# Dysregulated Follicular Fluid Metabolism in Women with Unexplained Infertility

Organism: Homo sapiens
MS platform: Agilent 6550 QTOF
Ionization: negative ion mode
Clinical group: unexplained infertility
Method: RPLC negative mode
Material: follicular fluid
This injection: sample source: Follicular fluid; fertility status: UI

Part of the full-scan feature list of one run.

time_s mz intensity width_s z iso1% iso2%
352 353.1316 5.6e2 14 - - -
353 481.0465 1.7e3 15 - - -
353 435.1445 1.5e3 41 - - -
353 469.0109 1.1e3 23 - - -
353 514.2831 1.1e3 24 - - -
353 320.9913 1.1e3 22 - - -
353 525.0141 9.6e2 9 - - -
353 517.0116 9.1e2 19 - - -
353 248.9897 7.9e2 11 - - -
353 555.0075 6.4e2 18 - - -
353 244.9070 5.4e2 18 - - -
354 366.9990 1.8e3 49 - - -
354 455.0089 1.6e3 61 - - -
354 396.9997 1.3e3 12 - - -
354 493.1036 6.6e2 43 - - -
354 321.1673 6.1e2 20 - - -
354 206.9863 5.4e2 13 - - -
357 414.2069 3.8e3 40 - - -
357 255.1580 1.9e3 49 - - -
357 486.0773 1.5e3 44 - - -
357 383.1824 1.3e3 34 - - -
357 243.1593 1.0e3 60 - - -
357 497.0132 9.9e2 21 - - -
357 272.9981 9.7e2 22 - - -
357 250.9953 8.8e2 30 - - -
357 222.9966 8.1e2 72 - - -
357 387.1827 7.9e2 19 - - -
357 159.8493 7.3e2 13 - - -
357 599.2492 5.2e2 10 - - -
359 187.8708 2.1e3 114 - - -
359 439.0024 1.2e3 78 - - -
359 465.0011 1.1e3 15 - - -
359 182.9873 9.0e2 71 - - -
359 511.2162 7.4e2 20 - - -
361 456.9984 1.3e3 13 - - -
361 481.2433 1.2e3 24 - - -
361 817.2747 1.1e3 35 - - -
361 857.4086 1.0e3 39 - - -
361 748.4340 5.7e2 8 - - -
361 529.2641 5.0e2 22 - - -
362 525.2178 3.7e3 23 1 32 -
362 515.2694 1.9e3 16 - - -
362 350.9940 1.4e3 16 - - -
362 412.9999 1.3e3 24 - - -
362 403.0003 1.3e3 39 - - -
362 640.3321 9.2e2 39 - - -
362 455.1304 6.7e2 30 - - -
362 432.2208 6.7e2 16 - - -
362 254.0847 6.5e2 32 - - -
362 468.1983 5.0e2 16 - - -
363 453.1310 1.8e3 42 - - -
363 310.9934 1.4e3 89 - - -
363 453.0036 1.3e3 25 - - -
363 269.1298 9.1e2 34 - - -
363 177.0330 5.1e2 11 - - -
364 487.0761 4.0e3 27 - - -
364 547.2009 2.1e3 20 1 41 59
364 561.1985 1.6e3 57 - - -
364 465.0893 1.3e3 22 - - -
364 467.2639 9.3e2 17 - - -
364 509.0145 8.2e2 13 - - -
364 198.9990 7.9e2 53 - - -
364 563.0210 7.2e2 10 - - -
367 329.2316 3.6e3 45 1 21 -
367 300.9906 1.3e3 20 - - -
367 499.0425 1.2e3 13 - - -
367 115.9198 1.1e3 181 - - -
367 262.9960 1.0e3 17 - - -
367 177.8432 1.0e3 192 - - -
367 553.2265 9.5e2 36 - - -
367 266.1015 9.1e2 42 - - -
367 171.1377 9.0e2 19 - - -
367 482.0718 8.5e2 49 - - -
367 465.3039 8.3e2 32 - - -
367 268.1264 8.3e2 23 - - -
367 215.1640 7.6e2 36 - - -
367 416.2132 7.3e2 13 - - -
367 560.2772 6.9e2 13 - - -
367 308.8394 5.9e2 17 - - -
367 152.9959 5.8e2 13 - - -
370 819.4931 3.5e3 12 1 72 -
370 618.2840 3.1e3 23 1 38 -
370 435.0037 1.5e3 53 - - -
370 463.2302 1.3e3 27 - - -
370 519.0199 1.1e3 36 - - -
370 859.4214 9.6e2 24 - - -
370 529.2312 7.8e2 10 - - -
370 212.9967 7.1e2 18 - - -
370 813.2679 5.7e2 25 - - -
372 481.0560 3.3e3 41 - - -
372 185.8740 3.0e3 110 - - -
372 223.1327 1.9e3 36 - - -
372 280.9878 1.5e3 46 - - -
372 583.2553 1.3e3 16 - - -
372 451.0380 1.0e3 17 - - -
372 559.0145 9.3e2 23 - - -
372 562.2044 8.9e2 45 - - -
372 357.2631 8.9e2 33 - - -
372 560.2833 7.6e2 14 - - -
372 581.2591 7.4e2 31 - - -
